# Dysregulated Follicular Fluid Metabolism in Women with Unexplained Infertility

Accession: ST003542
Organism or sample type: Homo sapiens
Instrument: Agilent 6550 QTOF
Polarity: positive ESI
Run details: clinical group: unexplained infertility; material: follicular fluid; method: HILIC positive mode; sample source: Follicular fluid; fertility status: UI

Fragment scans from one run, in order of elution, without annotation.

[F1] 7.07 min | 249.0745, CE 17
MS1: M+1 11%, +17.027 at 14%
249.0734,1.00
223.9762,0.15
196.9604,0.12
169.1421,0.10
169.0925,0.08
233.0368,0.07
191.0748,0.07
177.0849,0.07
167.1241,0.07
178.0712,0.07
215.0984,0.06
204.0412,0.06
207.0620,0.06
233.0787,0.06

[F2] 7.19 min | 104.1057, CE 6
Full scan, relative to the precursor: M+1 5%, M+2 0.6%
104.1056,1.00
104.3066,0.02

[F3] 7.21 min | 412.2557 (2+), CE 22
175.1174,1.00
394.2446,0.16
393.2127,0.11
238.1073,0.11
116.0695,0.10
115.0848,0.09
130.1326,0.09
395.2458,0.08
156.1471,0.07
266.1030,0.06
281.1484,0.05
158.0917,0.05
155.0796,0.04
324.1931,0.04

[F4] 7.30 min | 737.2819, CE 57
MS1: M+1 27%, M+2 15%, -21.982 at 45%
261.0863,1.00

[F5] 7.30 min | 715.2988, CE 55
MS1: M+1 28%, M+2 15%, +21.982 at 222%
239.1040,1.00
131.1165,0.04

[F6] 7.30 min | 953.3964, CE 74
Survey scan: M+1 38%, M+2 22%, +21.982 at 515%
239.1014,1.00
143.0802,0.34
121.0300,0.28
155.0827,0.24
266.1011,0.21
182.1278,0.16
826.3453,0.12
240.1077,0.09
213.1298,0.09
140.0986,0.08
239.2716,0.07
932.5190,0.06
174.1150,0.03

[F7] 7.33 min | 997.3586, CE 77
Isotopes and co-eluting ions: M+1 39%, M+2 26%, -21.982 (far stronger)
279.0564,1.00
184.0708,0.96
277.0593,0.69
278.0639,0.38
221.0177,0.37
261.0697,0.36
143.0784,0.35
280.0600,0.30
157.0973,0.20
239.1046,0.20
426.2107,0.17
171.1045,0.16
716.2875,0.15
344.1567,0.15

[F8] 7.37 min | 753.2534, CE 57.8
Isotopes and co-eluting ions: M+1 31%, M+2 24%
277.0585,1.00
143.0788,0.10
158.1261,0.07
325.2239,0.06
261.0858,0.06
205.0573,0.06
118.0868,0.05
515.1431,0.05
146.0765,0.04
155.0798,0.04
266.1019,0.04
187.1059,0.03
239.1012,0.03
157.0930,0.03

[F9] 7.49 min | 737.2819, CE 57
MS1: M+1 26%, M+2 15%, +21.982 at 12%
261.0862,1.00
214.1171,0.04
374.1334,0.03
304.1517,0.02
200.1202,0.02
143.0824,0.02

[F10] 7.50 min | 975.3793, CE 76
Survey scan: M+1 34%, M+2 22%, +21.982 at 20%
261.0807,1.00
283.0655,0.95
185.0747,0.74
972.4575,0.39
408.1725,0.39
275.0797,0.35
298.2226,0.35
255.1827,0.23
201.0855,0.22
412.9352,0.21
240.1777,0.12
283.7752,0.09

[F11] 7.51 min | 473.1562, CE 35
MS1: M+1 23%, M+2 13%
261.0857,1.00
262.0896,0.14
157.1329,0.05
113.1058,0.05
174.0177,0.04
157.0950,0.04
255.1605,0.02
280.1156,0.02

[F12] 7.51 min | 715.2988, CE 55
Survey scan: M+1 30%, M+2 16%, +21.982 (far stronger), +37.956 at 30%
239.1037,1.00
143.0783,0.20
100.1102,0.15
131.1158,0.11
113.1051,0.11
448.2600,0.10
114.0910,0.09
127.0847,0.08
283.0658,0.07
583.2726,0.07
115.0822,0.06
222.9877,0.06
694.2754,0.06
416.9719,0.06

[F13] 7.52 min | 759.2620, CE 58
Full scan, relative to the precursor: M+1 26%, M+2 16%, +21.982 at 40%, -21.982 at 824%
184.0712,1.00
283.0667,0.29
124.9977,0.12
104.1068,0.05
143.0788,0.04
112.0977,0.02
181.0204,0.02
299.0411,0.02

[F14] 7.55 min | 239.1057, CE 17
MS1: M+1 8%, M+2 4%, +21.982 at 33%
239.1054,1.00
131.1167,0.32
152.0370,0.04
195.0786,0.04
112.0978,0.03
117.0982,0.02
128.0933,0.02
102.0884,0.02
210.0679,0.01
108.9948,0.01
204.1058,0.01
100.0753,0.01
221.0922,0.01
132.1197,0.01

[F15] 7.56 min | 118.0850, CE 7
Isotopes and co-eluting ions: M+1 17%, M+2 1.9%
118.0844,1.00

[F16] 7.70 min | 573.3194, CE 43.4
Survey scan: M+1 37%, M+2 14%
573.3169,1.00
100.0747,0.39
290.0829,0.35
214.1542,0.33
166.1326,0.31
128.0831,0.30
157.0957,0.29
217.0475,0.27
246.0923,0.27
143.0783,0.25
164.9302,0.25
241.0987,0.23
571.2474,0.21
236.1361,0.20

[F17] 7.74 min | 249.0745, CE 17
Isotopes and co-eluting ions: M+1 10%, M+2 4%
249.0744,1.00
223.9734,0.70
196.9691,0.23
105.0300,0.13
124.0835,0.12
157.0571,0.11
164.0671,0.10
127.0378,0.09
160.0845,0.08
120.0146,0.08
159.9579,0.07
231.1003,0.07
156.0629,0.06
148.0746,0.06

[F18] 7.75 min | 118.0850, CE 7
118.0856,1.00
104.0578,0.01

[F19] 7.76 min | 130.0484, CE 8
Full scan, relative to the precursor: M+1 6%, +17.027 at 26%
130.0478,1.00
102.0532,0.06

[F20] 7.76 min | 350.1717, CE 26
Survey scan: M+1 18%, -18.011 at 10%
350.1703,1.00
113.9995,0.83
265.1195,0.71
279.1357,0.40
134.0583,0.22
266.1031,0.16
165.0643,0.15
141.0997,0.14
266.1198,0.14
202.0863,0.13
100.0728,0.12
316.1653,0.10
137.0038,0.10
115.9966,0.10

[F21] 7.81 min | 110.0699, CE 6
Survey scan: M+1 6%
110.0703,1.00
109.0727,0.04

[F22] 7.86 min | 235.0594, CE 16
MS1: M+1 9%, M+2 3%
235.0592,1.00
121.0759,0.06
188.0885,0.05
170.0673,0.05
164.1206,0.04

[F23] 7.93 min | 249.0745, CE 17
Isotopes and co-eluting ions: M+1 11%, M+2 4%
249.0736,1.00
223.9741,0.55
196.9654,0.14
118.0864,0.14
160.1297,0.13
111.0530,0.12
130.0508,0.10
230.0969,0.09
178.0664,0.08
165.0743,0.07
189.0702,0.07
148.0397,0.06
169.1375,0.05
224.2689,0.05

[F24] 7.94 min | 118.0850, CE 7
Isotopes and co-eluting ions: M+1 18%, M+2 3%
118.0847,1.00
103.0513,0.01

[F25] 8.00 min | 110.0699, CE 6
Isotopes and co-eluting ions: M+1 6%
110.0698,1.00

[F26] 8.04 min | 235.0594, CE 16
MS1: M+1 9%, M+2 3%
235.0583,1.00
217.0471,0.08
143.0564,0.08
105.0304,0.06
114.1016,0.05
127.0336,0.04
146.0513,0.03

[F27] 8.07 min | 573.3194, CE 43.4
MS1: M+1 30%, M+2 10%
573.3154,1.00
182.1285,0.47
114.0904,0.46
125.1060,0.41
217.0459,0.33
139.0824,0.33
241.0147,0.32
228.0356,0.32
127.0847,0.32
245.9176,0.31
113.1083,0.31
100.0729,0.31
221.0055,0.30
555.2535,0.30

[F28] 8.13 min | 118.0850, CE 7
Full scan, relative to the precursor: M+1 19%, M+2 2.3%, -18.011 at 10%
118.0851,1.00
115.0530,0.09
115.0751,0.01

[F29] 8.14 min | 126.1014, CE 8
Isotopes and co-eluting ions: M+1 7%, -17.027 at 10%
126.1013,1.00
108.0424,0.02

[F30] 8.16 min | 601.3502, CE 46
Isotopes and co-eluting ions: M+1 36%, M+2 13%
601.3484,1.00
109.0987,0.52
114.0880,0.48
141.0982,0.48
355.1496,0.46
157.1492,0.41
219.1138,0.41
101.0748,0.36
281.1526,0.32
388.9518,0.31
164.9289,0.30
240.0343,0.30
212.9873,0.29
242.9218,0.29

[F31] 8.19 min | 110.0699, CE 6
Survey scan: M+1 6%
110.0694,1.00
109.0736,0.05
109.0995,0.02

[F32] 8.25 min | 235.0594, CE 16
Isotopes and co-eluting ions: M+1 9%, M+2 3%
235.0578,1.00
132.0967,0.11
206.9368,0.08
190.0453,0.06
125.0906,0.06
216.0837,0.06
170.1264,0.06
130.0384,0.05
188.1241,0.05
217.0626,0.05
186.1828,0.04
174.0547,0.04
156.0617,0.03
131.0146,0.02

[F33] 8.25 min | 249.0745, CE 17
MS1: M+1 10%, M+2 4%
249.0743,1.00
223.9757,0.97
196.9608,0.24
231.0667,0.20
222.0943,0.12
147.0420,0.11
233.0951,0.09
106.0848,0.08
111.0562,0.08
185.0725,0.08
105.0311,0.07
206.0929,0.07
176.1522,0.05
213.0484,0.05

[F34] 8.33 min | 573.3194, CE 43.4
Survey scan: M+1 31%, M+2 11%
339.9410,1.00
573.3195,0.60
243.0470,0.30
169.0944,0.29
145.0777,0.29
368.1839,0.26
262.0491,0.25
148.9791,0.24
485.1886,0.24
159.0449,0.23
306.1244,0.20
164.9247,0.20
125.0954,0.20
157.9560,0.19

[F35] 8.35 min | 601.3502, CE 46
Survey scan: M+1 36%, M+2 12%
143.0803,1.00
601.3528,0.94
126.0542,0.86
268.1101,0.75
159.0437,0.66
145.0956,0.65
169.0964,0.65
213.1296,0.56
255.1105,0.55
412.0575,0.55
114.0879,0.54
141.1030,0.51
112.0980,0.51
374.0189,0.49

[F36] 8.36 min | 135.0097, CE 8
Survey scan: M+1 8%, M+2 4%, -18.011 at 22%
135.0093,1.00
104.9977,0.16
119.0349,0.13
107.0058,0.06
106.0024,0.06
118.0615,0.05
119.0154,0.02

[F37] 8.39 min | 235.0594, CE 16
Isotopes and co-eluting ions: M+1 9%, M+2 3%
235.0586,1.00
217.0471,0.07
217.1036,0.06
121.1028,0.05
188.0932,0.03
142.1304,0.02

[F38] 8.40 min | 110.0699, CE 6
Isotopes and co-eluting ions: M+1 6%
110.0699,1.00
109.0747,0.04

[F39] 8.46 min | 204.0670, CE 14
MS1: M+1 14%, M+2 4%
159.0455,1.00
103.0198,0.74
131.0138,0.32
141.0344,0.21
148.0412,0.17
204.0661,0.14
160.0471,0.11
130.0313,0.08
119.0134,0.07
186.0545,0.07
104.0201,0.06
105.9958,0.05
119.0649,0.05
158.1727,0.04

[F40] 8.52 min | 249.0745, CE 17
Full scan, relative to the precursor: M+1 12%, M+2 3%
223.9736,1.00
249.0733,0.51
196.9626,0.40
112.1088,0.19
104.0153,0.16
204.0765,0.15
191.0759,0.13
147.0420,0.12
230.1694,0.10
231.1484,0.08
222.0837,0.08
212.9263,0.07
160.0387,0.07
195.1195,0.06

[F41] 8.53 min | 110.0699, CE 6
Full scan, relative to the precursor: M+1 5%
110.0700,1.00
109.0727,0.02

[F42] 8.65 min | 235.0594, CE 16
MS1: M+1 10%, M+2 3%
235.0583,1.00
138.9510,0.08
217.0457,0.05
119.0154,0.03

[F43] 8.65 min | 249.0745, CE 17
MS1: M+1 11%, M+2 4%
249.0753,1.00
223.9740,0.97
196.9644,0.26
231.0629,0.14
132.0999,0.12
210.0314,0.09
186.0878,0.09
175.0400,0.08
221.1349,0.08
233.1378,0.07
153.0612,0.05
146.0813,0.05
110.0679,0.05
125.0901,0.05

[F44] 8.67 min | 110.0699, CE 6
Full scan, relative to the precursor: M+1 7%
110.0695,1.00
110.1447,0.01

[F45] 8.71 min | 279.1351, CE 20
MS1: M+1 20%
279.1344,1.00
149.0212,0.08
202.0874,0.07
121.0282,0.07
135.0096,0.06
261.1222,0.05
182.9534,0.05
123.0890,0.04
147.0889,0.04
181.0677,0.03
159.1095,0.02
149.0704,0.02
238.1063,0.02
138.1003,0.02

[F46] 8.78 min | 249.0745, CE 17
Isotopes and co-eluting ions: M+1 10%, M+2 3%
249.0739,1.00
223.9742,0.78
196.9649,0.29
231.0650,0.13
189.0531,0.08
222.0736,0.08
231.0262,0.07
212.1241,0.06
134.0679,0.06
175.0354,0.06
135.0763,0.05
125.0942,0.05
140.1258,0.05
165.1092,0.05

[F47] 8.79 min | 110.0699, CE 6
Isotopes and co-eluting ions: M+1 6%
110.0697,1.00
110.0388,0.02
109.0727,0.01

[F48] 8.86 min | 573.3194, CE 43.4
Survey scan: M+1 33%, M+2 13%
573.3179,1.00
266.1070,0.25
213.0689,0.20
130.0465,0.19
109.0986,0.18
202.0877,0.18
100.0750,0.18
113.1066,0.18
169.0959,0.18
170.1267,0.17
248.1826,0.17
111.1156,0.16
178.0716,0.16
133.0823,0.13

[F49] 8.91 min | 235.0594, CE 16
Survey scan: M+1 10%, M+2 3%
235.0588,1.00
177.1196,0.06
156.9592,0.05
161.0922,0.05
217.0471,0.02
150.0685,0.02

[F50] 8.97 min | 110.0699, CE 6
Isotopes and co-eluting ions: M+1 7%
110.0694,1.00
109.0749,0.07
110.0967,0.03
110.0423,0.03
108.9927,0.03

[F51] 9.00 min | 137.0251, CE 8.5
137.0242,1.00
119.0145,0.46
120.0129,0.15
121.0429,0.12
119.0343,0.10

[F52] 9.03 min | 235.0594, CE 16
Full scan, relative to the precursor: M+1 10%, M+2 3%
235.0595,1.00
145.0261,0.07
103.0195,0.06
104.9978,0.05
194.0296,0.05
102.0532,0.04
218.1385,0.03
100.0751,0.03
150.9615,0.03
126.0347,0.02
135.0087,0.01
160.9858,0.01

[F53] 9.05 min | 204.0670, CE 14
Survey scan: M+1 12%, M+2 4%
159.0449,1.00
103.0198,0.69
131.0147,0.49
204.0655,0.26
162.0219,0.08
160.0468,0.07
176.0728,0.06
141.0350,0.06
148.0428,0.06
144.0423,0.06
132.0164,0.06
116.9988,0.05
116.0156,0.05
149.0209,0.05

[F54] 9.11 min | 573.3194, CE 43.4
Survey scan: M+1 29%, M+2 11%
573.3179,1.00
143.0763,0.38
130.0465,0.29
300.9259,0.29
159.0433,0.29
126.1131,0.28
113.0560,0.27
430.2826,0.26
299.0652,0.26
266.9283,0.24
100.0751,0.24
251.1383,0.23
169.0925,0.23
227.1258,0.23

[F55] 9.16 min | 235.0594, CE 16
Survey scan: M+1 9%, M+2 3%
235.0586,1.00
217.0522,0.06
144.1007,0.04
131.0018,0.03
144.0423,0.03
138.1113,0.02

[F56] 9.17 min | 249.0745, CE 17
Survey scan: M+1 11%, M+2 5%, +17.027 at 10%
223.9742,1.00
249.0740,0.86
196.9632,0.41
104.0972,0.11
216.0375,0.09
232.0685,0.08
129.0322,0.08
100.0752,0.08
115.0671,0.08
132.0996,0.07
158.9772,0.07
232.1288,0.07
133.0315,0.07
193.0890,0.07

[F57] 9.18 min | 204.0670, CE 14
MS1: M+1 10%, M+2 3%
159.0453,1.00
131.0144,0.50
103.0196,0.48
204.0671,0.48
141.0338,0.21
160.0467,0.14
132.0161,0.11
176.0699,0.10
116.9992,0.09
147.0445,0.08
116.0142,0.06
129.0316,0.04
101.0124,0.04
107.0122,0.04

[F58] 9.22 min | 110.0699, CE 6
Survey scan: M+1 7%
110.0697,1.00
109.0727,0.02

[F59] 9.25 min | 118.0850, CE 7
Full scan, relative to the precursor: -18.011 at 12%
118.0847,1.00
102.0532,0.04

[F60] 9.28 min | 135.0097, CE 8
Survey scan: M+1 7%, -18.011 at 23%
135.0096,1.00
104.9995,0.10
107.0140,0.04
119.0333,0.01
